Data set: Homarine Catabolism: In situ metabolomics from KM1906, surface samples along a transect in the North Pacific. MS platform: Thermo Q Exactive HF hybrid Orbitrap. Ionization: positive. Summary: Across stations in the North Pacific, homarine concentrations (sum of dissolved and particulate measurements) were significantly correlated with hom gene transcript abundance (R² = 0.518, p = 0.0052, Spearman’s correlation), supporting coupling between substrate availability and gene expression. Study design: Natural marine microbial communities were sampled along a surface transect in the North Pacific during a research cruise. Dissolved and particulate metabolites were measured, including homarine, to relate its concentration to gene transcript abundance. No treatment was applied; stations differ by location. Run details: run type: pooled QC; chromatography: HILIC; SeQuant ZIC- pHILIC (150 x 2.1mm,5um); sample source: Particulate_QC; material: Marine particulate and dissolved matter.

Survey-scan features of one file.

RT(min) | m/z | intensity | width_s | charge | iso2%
11.46 | 184.170 | 9.7e4 | 133 | - | -
11.46 | 95.019 | 4.5e4 | 27 | - | -
11.47 | 269.035 | 1.7e5 | 64 | - | -
11.47 | 111.069 | 1.1e5 | 19 | - | -
11.47 | 223.977 | 1.1e5 | 125 | - | -
11.47 | 88.040 | 8.1e4 | 14 | - | -
11.47 | 241.155 | 5.8e4 | 40 | - | -
11.47 | 97.085 | 4.7e4 | 26 | - | -
11.47 | 161.096 | 4.4e4 | 120 | - | -
11.49 | 89.108 | 5.6e4 | 15 | - | -
11.50 | 116.107 | 1.1e5 | 87 | - | -
11.50 | 212.165 | 3.0e4 | 11 | - | -
11.52 | 324.077 | 7.5e4 | 27 | - | -
11.52 | 266.124 | 6.2e4 | 15 | - | -
11.52 | 288.084 | 5.6e4 | 12 | - | -
11.55 | 341.104 | 7.9e4 | 59 | - | -
11.55 | 261.056 | 5.9e4 | 10 | - | -
11.57 | 279.059 | 1.2e5 | 10 | - | -
11.57 | 198.185 | 3.1e4 | 27 | - | -
11.58 | 239.139 | 2.0e5 | 138 | - | -
11.58 | 354.060 | 9.3e4 | 26 | - | -
11.58 | 115.558 | 4.2e4 | 5 | - | -
11.58 | 162.076 | 3.9e4 | 15 | - | -
11.58 | 310.176 | 3.9e4 | 14 | - | -
11.58 | 238.046 | 3.8e4 | 16 | - | -
11.58 | 171.061 | 3.5e4 | 10 | - | -
11.58 | 101.028 | 3.4e4 | 7 | - | -
11.60 | 72.045 | 8.9e4 | 13 | - | -
11.60 | 238.033 | 7.7e4 | 15 | - | -
11.60 | 198.053 | 5.0e4 | 12 | - | -
11.60 | 343.154 | 4.6e4 | 122 | - | -
11.61 | 137.063 | 1.2e5 | 79 | - | -
11.61 | 491.224 | 8.7e4 | 14 | - | -
11.61 | 340.036 | 8.6e4 | 13 | - | -
11.61 | 127.039 | 4.9e4 | 14 | - | -
11.61 | 284.197 | 4.6e4 | 44 | - | -
11.61 | 139.988 | 3.1e4 | 6 | - | -
11.61 | 275.091 | 3.1e4 | 14 | - | -
11.63 | 416.052 | 9.7e4 | 25 | - | -
11.63 | 225.043 | 8.0e4 | 14 | - | -
11.63 | 160.181 | 7.1e4 | 55 | - | -
11.63 | 184.083 | 5.8e4 | 9 | - | -
11.63 | 204.118 | 3.8e4 | 12 | - | -
11.63 | 310.045 | 3.6e4 | 17 | - | -
11.63 | 60.067 | 3.2e4 | 7 | - | -
11.64 | 376.143 | 1.7e5 | 13 | - | -
11.64 | 325.113 | 6.5e4 | 19 | - | -
11.64 | 253.078 | 5.6e4 | 10 | - | -
11.64 | 227.246 | 5.3e4 | 5 | - | -
11.64 | 564.130 | 4.4e4 | 12 | - | -
11.64 | 413.110 | 3.8e4 | 8 | - | -
11.66 | 371.187 | 2.3e5 | 11 | - | -
11.66 | 210.097 | 1.9e5 | 12 | - | -
11.66 | 337.153 | 1.6e5 | 12 | - | -
11.66 | 354.099 | 1.0e5 | 76 | - | -
11.66 | 190.071 | 8.4e4 | 15 | - | -
11.66 | 400.222 | 7.8e4 | 11 | - | -
11.66 | 365.093 | 7.2e4 | 14 | - | -
11.66 | 297.050 | 7.1e4 | 74 | - | -
11.66 | 301.132 | 5.3e4 | 14 | - | -
11.66 | 393.121 | 4.7e4 | 12 | - | -
11.66 | 374.195 | 4.7e4 | 8 | - | -
11.66 | 220.133 | 4.6e4 | 65 | - | -
11.66 | 383.400 | 4.6e4 | 44 | - | -
11.66 | 392.288 | 4.3e4 | 38 | - | -
11.66 | 286.151 | 4.2e4 | 10 | - | -
11.66 | 336.326 | 4.1e4 | 116 | - | -
11.66 | 272.970 | 4.1e4 | 34 | - | -
11.66 | 376.130 | 3.6e4 | 14 | - | -
11.66 | 105.034 | 3.5e4 | 63 | - | -
11.66 | 144.139 | 3.3e4 | 29 | - | -
11.66 | 315.301 | 3.2e4 | 9 | - | -
11.66 | 242.079 | 3.0e4 | 7 | - | -
11.67 | 151.070 | 1.3e5 | 13 | - | -
11.67 | 89.042 | 1.1e5 | 11 | - | -
11.67 | 102.046 | 1.0e5 | 14 | - | -
11.67 | 169.080 | 6.5e4 | 13 | - | -
11.67 | 186.107 | 6.4e4 | 13 | - | -
11.67 | 388.182 | 4.3e4 | 14 | - | -
11.67 | 97.029 | 4.0e4 | 16 | - | -
11.67 | 182.060 | 4.0e4 | 13 | - | -
11.67 | 270.118 | 3.3e4 | 7 | - | -
11.69 | 158.154 | 9.5e4 | 77 | - | -
11.69 | 69.034 | 7.3e4 | 12 | - | -
11.69 | 145.050 | 5.0e4 | 10 | - | -
11.70 | 133.059 | 1.2e5 | 13 | - | -
11.70 | 130.159 | 1.1e5 | 44 | - | -
11.70 | 238.053 | 8.5e4 | 13 | - | -
11.70 | 221.088 | 4.5e4 | 14 | - | -
11.70 | 379.131 | 4.4e4 | 10 | - | -
11.70 | 418.160 | 4.3e4 | 10 | - | -
11.70 | 117.066 | 3.8e4 | 16 | - | -
11.70 | 399.115 | 3.7e4 | 7 | - | -
11.70 | 105.111 | 3.3e4 | 6 | - | -
11.70 | 142.048 | 3.3e4 | 10 | - | -
11.72 | 180.062 | 2.4e5 | 14 | 1 | -
11.72 | 348.071 | 1.4e5 | 24 | - | -
11.72 | 296.161 | 8.7e4 | 19 | - | -
11.72 | 355.164 | 6.5e4 | 12 | - | -
11.72 | 254.030 | 4.3e4 | 9 | - | -
11.72 | 396.395 | 4.1e4 | 11 | - | -
11.72 | 112.087 | 3.9e4 | 83 | - | -
11.73 | 263.106 | 1.6e5 | 12 | - | -
11.73 | 338.182 | 1.1e5 | 19 | - | -
11.73 | 147.077 | 9.4e4 | 7 | - | -
11.73 | 202.180 | 7.6e4 | 131 | - | -
11.73 | 104.050 | 3.2e4 | 8 | - | -
11.75 | 168.044 | 1.8e5 | 44 | - | -
11.75 | 339.265 | 6.4e4 | 54 | - | -
11.75 | 202.071 | 5.9e4 | 15 | - | -
11.75 | 101.028 | 3.9e4 | 25 | - | -
11.76 | 222.058 | 3.1e4 | 4 | - | -
11.79 | 166.098 | 6.8e4 | 48 | - | -
11.79 | 349.124 | 6.4e4 | 11 | - | -
11.79 | 308.117 | 5.5e4 | 13 | - | -
11.79 | 157.061 | 4.4e4 | 13 | - | -
11.79 | 166.086 | 4.1e4 | 24 | - | -
11.81 | 225.208 | 7.6e4 | 97 | - | -
11.81 | 120.081 | 4.1e4 | 21 | - | -
11.82 | 227.244 | 5.3e4 | 14 | - | -
11.82 | 85.029 | 5.1e4 | 18 | - | -
11.84 | 151.097 | 3.7e4 | 22 | - | -
11.84 | 266.106 | 3.4e4 | 16 | - | -
11.84 | 140.067 | 3.1e4 | 11 | - | -
11.85 | 274.069 | 7.9e4 | 12 | - | -
11.85 | 115.095 | 6.6e4 | 20 | - | -
11.85 | 90.092 | 5.2e4 | 31 | - | -
11.85 | 144.052 | 3.6e4 | 28 | - | -
11.85 | 230.248 | 3.1e4 | 7 | - | -
11.87 | 343.296 | 5.2e4 | 31 | - | -
11.87 | 222.080 | 4.5e4 | 11 | - | -
11.87 | 272.172 | 3.8e4 | 34 | - | -
11.88 | 106.087 | 1.0e5 | 62 | - | -
11.88 | 308.041 | 8.2e4 | 11 | - | -
11.88 | 86.097 | 7.7e4 | 7 | - | -
11.88 | 261.027 | 4.8e4 | 14 | - | -
11.88 | 291.029 | 4.5e4 | 12 | - | -
11.88 | 360.180 | 3.4e4 | 17 | - | -
11.90 | 229.067 | 1.6e5 | 14 | - | -
11.90 | 227.034 | 1.6e5 | 14 | - | -
11.90 | 292.063 | 1.6e5 | 14 | 1 | 30
11.90 | 337.100 | 1.2e5 | 13 | - | -
11.90 | 233.039 | 1.1e5 | 13 | - | -
11.90 | 361.183 | 1.0e5 | 12 | - | -
11.90 | 165.051 | 9.2e4 | 17 | - | -
11.90 | 317.083 | 6.3e4 | 10 | - | -
11.90 | 188.067 | 4.8e4 | 12 | - | -
11.90 | 157.134 | 4.8e4 | 55 | - | -
11.90 | 350.054 | 4.4e4 | 12 | - | -
11.90 | 139.988 | 3.1e4 | 24 | - | -
11.91 | 398.043 | 1.1e5 | 12 | - | -
11.91 | 253.085 | 8.2e4 | 13 | - | -
11.91 | 254.081 | 7.9e4 | 13 | - | -
11.91 | 357.027 | 6.3e4 | 12 | - | -
11.91 | 238.135 | 6.1e4 | 14 | - | -
11.91 | 488.092 | 5.6e4 | 5 | - | -
11.91 | 528.036 | 5.3e4 | 11 | - | -
11.91 | 95.086 | 4.2e4 | 83 | - | -
11.91 | 131.034 | 3.6e4 | 10 | - | -
11.93 | 171.077 | 1.2e5 | 13 | - | -
11.93 | 206.078 | 4.2e4 | 11 | - | -
11.93 | 103.059 | 3.6e4 | 11 | - | -
11.93 | 200.995 | 3.4e4 | 6 | - | -
11.93 | 103.087 | 3.3e4 | 48 | - | -
11.94 | 91.030 | 6.8e4 | 60 | - | -
11.94 | 268.061 | 6.4e4 | 12 | - | -
11.94 | 201.087 | 4.1e4 | 12 | - | -
11.94 | 142.123 | 3.7e4 | 90 | - | -
11.94 | 181.048 | 3.7e4 | 5 | - | -
11.94 | 192.062 | 3.2e4 | 18 | - | -
11.94 | 80.980 | 3.1e4 | 16 | - | -
11.96 | 382.066 | 2.4e5 | 13 | 1 | 16
11.96 | 341.039 | 2.0e5 | 13 | - | -
11.96 | 219.098 | 1.0e5 | 16 | - | -
11.96 | 338.092 | 5.4e4 | 14 | - | -
11.96 | 111.069 | 5.2e4 | 6 | - | -
11.97 | 218.150 | 1.5e5 | 17 | - | -
11.97 | 341.052 | 6.7e4 | 13 | - | -
11.97 | 319.070 | 5.1e4 | 12 | - | -
11.97 | 199.181 | 4.7e4 | 45 | - | -
11.97 | 363.021 | 3.6e4 | 7 | - | -
11.97 | 285.120 | 3.1e4 | 11 | - | -
11.99 | 271.275 | 4.4e4 | 51 | - | -
12.00 | 96.081 | 8.3e4 | 81 | - | -
12.00 | 113.071 | 4.9e4 | 19 | - | -
12.00 | 145.935 | 4.1e4 | 39 | - | -
12.00 | 141.014 | 3.4e4 | 9 | - | -
12.02 | 126.035 | 3.9e4 | 39 | - | -
12.03 | 186.185 | 3.6e4 | 5 | - | -
12.05 | 85.077 | 3.1e4 | 21 | - | -
12.06 | 72.082 | 2.2e5 | 112 | - | -
12.06 | 112.062 | 1.6e5 | 12 | - | -
12.06 | 70.066 | 1.3e5 | 30 | - | -
12.06 | 99.056 | 8.5e4 | 84 | - | -
12.06 | 144.066 | 8.1e4 | 14 | - | -
12.06 | 86.097 | 7.1e4 | 32 | - | -
12.06 | 96.056 | 4.6e4 | 9 | - | -
12.06 | 111.069 | 4.4e4 | 9 | - | -
12.06 | 120.056 | 4.2e4 | 12 | - | -
12.08 | 276.167 | 7.5e4 | 15 | - | -
